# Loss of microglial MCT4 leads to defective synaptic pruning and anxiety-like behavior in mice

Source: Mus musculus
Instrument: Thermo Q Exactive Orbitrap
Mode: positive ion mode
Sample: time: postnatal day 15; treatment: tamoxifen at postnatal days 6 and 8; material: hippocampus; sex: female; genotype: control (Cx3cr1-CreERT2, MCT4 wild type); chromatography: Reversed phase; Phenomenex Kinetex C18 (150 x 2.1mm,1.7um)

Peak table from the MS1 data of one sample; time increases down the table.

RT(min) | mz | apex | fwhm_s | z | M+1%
3.76 | 839.636 | 3.8e3 | 3 | - | -
3.76 | 90.977 | 3.9e5 | 2 | - | -
3.76 | 792.554 | 5.6e4 | 3 | - | -
3.76 | 750.543 | 2.8e4 | 2 | - | -
3.76 | 814.536 | 2.3e4 | 2 | - | -
3.76 | 724.528 | 2.2e4 | 2 | - | -
3.76 | 794.565 | 2.0e4 | 2 | - | -
3.76 | 770.510 | 1.8e4 | 1 | - | -
3.76 | 766.539 | 1.7e4 | 2 | - | -
3.77 | 80.948 | 4.1e5 | 1 | - | -
3.77 | 810.601 | 2.7e5 | 3 | - | -
3.77 | 804.552 | 2.0e5 | 2 | 1 | 42
3.77 | 82.945 | 1.2e5 | 1 | - | -
3.77 | 832.584 | 1.1e5 | 2 | - | -
3.77 | 807.573 | 1.1e5 | 2 | - | -
3.77 | 830.567 | 8.1e4 | 2 | - | -
3.77 | 850.555 | 8.1e4 | 1 | - | -
3.77 | 828.552 | 7.1e4 | 2 | - | -
3.77 | 787.605 | 5.7e4 | 2 | - | -
3.78 | 88.508 | 5.8e5 | 1 | - | -
3.78 | 81.045 | 3.6e5 | 15 | - | -
3.78 | 194.118 | 3.5e5 | 1 | - | -
3.78 | 176.144 | 3.2e5 | 4 | - | -
3.78 | 808.584 | 2.7e5 | 2 | - | -
3.78 | 89.069 | 2.7e5 | 1 | - | -
3.78 | 230.248 | 2.6e5 | 1 | - | -
3.78 | 65.019 | 2.5e5 | 1 | - | -
3.78 | 83.056 | 2.1e5 | 6 | - | -
3.78 | 118.086 | 2.0e5 | 1 | - | -
3.78 | 97.076 | 2.0e5 | 1 | - | -
3.78 | 76.076 | 1.9e5 | 1 | - | -
3.78 | 224.988 | 1.4e5 | 1 | - | -
3.78 | 496.340 | 1.3e5 | 1 | - | -
3.78 | 400.342 | 8.1e4 | 2 | - | -
3.78 | 204.020 | 7.9e5 | 2 | - | -
3.78 | 91.504 | 7.8e5 | 1 | - | -
3.78 | 86.097 | 6.7e5 | 1 | - | -
3.78 | 112.967 | 5.3e5 | 3 | - | -
3.78 | 130.035 | 5.2e5 | 2 | - | -
3.78 | 501.807 | 3.5e5 | 1 | - | -
3.78 | 165.114 | 2.4e5 | 1 | - | -
3.78 | 111.092 | 2.3e5 | 1 | - | -
3.78 | 148.112 | 2.0e5 | 2 | - | -
3.79 | 195.020 | 7.3e5 | 2 | - | -
3.79 | 98.014 | 6.3e5 | 2 | - | -
3.79 | 219.033 | 5.9e5 | 1 | - | -
3.79 | 286.892 | 5.2e5 | 2 | - | -
3.79 | 223.015 | 3.5e5 | 2 | - | -
3.79 | 155.974 | 2.4e5 | 3 | - | -
3.79 | 339.904 | 2.4e5 | 2 | - | -
3.79 | 221.012 | 2.1e5 | 2 | - | -
3.79 | 432.764 | 8.1e5 | 4 | 2 | 83
3.79 | 103.955 | 8.1e5 | 2 | - | -
3.79 | 359.819 | 7.4e5 | 2 | - | -
3.79 | 161.995 | 7.3e5 | 3 | - | -
3.79 | 151.036 | 6.8e5 | 4 | - | -
3.79 | 433.819 | 6.7e5 | 2 | - | -
3.79 | 400.845 | 6.6e5 | 2 | - | -
3.79 | 178.027 | 6.5e5 | 3 | - | -
3.79 | 112.518 | 6.4e5 | 3 | - | -
3.79 | 188.958 | 6.3e5 | 2 | - | -
3.79 | 98.961 | 6.1e5 | 2 | - | -
3.79 | 72.937 | 6.1e5 | 5 | - | -
3.79 | 169.006 | 6.1e5 | 4 | - | -
3.79 | 182.022 | 6.1e5 | 3 | - | -
3.79 | 127.967 | 5.6e5 | 2 | - | -
3.79 | 114.558 | 5.4e5 | 2 | - | -
3.79 | 563.777 | 5.4e5 | 2 | - | -
3.79 | 505.749 | 5.2e5 | 2 | - | -
3.79 | 183.982 | 5.2e5 | 5 | - | -
3.79 | 185.007 | 5.2e5 | 3 | - | -
3.79 | 132.032 | 5.1e5 | 3 | - | -
3.79 | 405.824 | 4.8e5 | 2 | - | -
3.79 | 95.044 | 4.8e5 | 4 | - | -
3.79 | 300.920 | 4.6e5 | 2 | - | -
3.79 | 211.004 | 4.6e5 | 2 | - | -
3.79 | 167.982 | 4.5e5 | 4 | - | -
3.79 | 305.899 | 4.2e5 | 2 | - | -
3.79 | 94.546 | 4.2e5 | 2 | - | -
3.79 | 188.979 | 4.2e5 | 4 | - | -
3.79 | 290.887 | 4.1e5 | 2 | - | -
3.79 | 420.763 | 4.1e5 | 3 | - | -
3.79 | 315.941 | 3.7e5 | 2 | - | -
3.79 | 95.973 | 3.5e5 | 2 | - | -
3.79 | 142.984 | 3.4e5 | 3 | - | -
3.79 | 142.991 | 3.3e5 | 4 | - | -
3.79 | 94.547 | 3.2e5 | 5 | - | -
3.79 | 69.994 | 3.0e5 | 3 | - | -
3.79 | 89.002 | 2.9e5 | 3 | - | -
3.79 | 474.846 | 2.6e5 | 2 | - | -
3.79 | 164.991 | 2.3e5 | 4 | - | -
3.79 | 211.011 | 2.3e5 | 4 | - | -
3.79 | 206.014 | 2.3e5 | 3 | - | -
3.79 | 195.513 | 2.2e5 | 4 | - | -
3.79 | 184.018 | 2.1e5 | 5 | - | -
3.79 | 734.569 | 1.7e5 | 3 | - | -
3.79 | 172.976 | 1.7e5 | 2 | - | -
3.79 | 100.510 | 1.6e5 | 3 | - | -
3.79 | 145.980 | 1.6e5 | 3 | - | -
3.79 | 334.910 | 1.5e5 | 2 | - | -
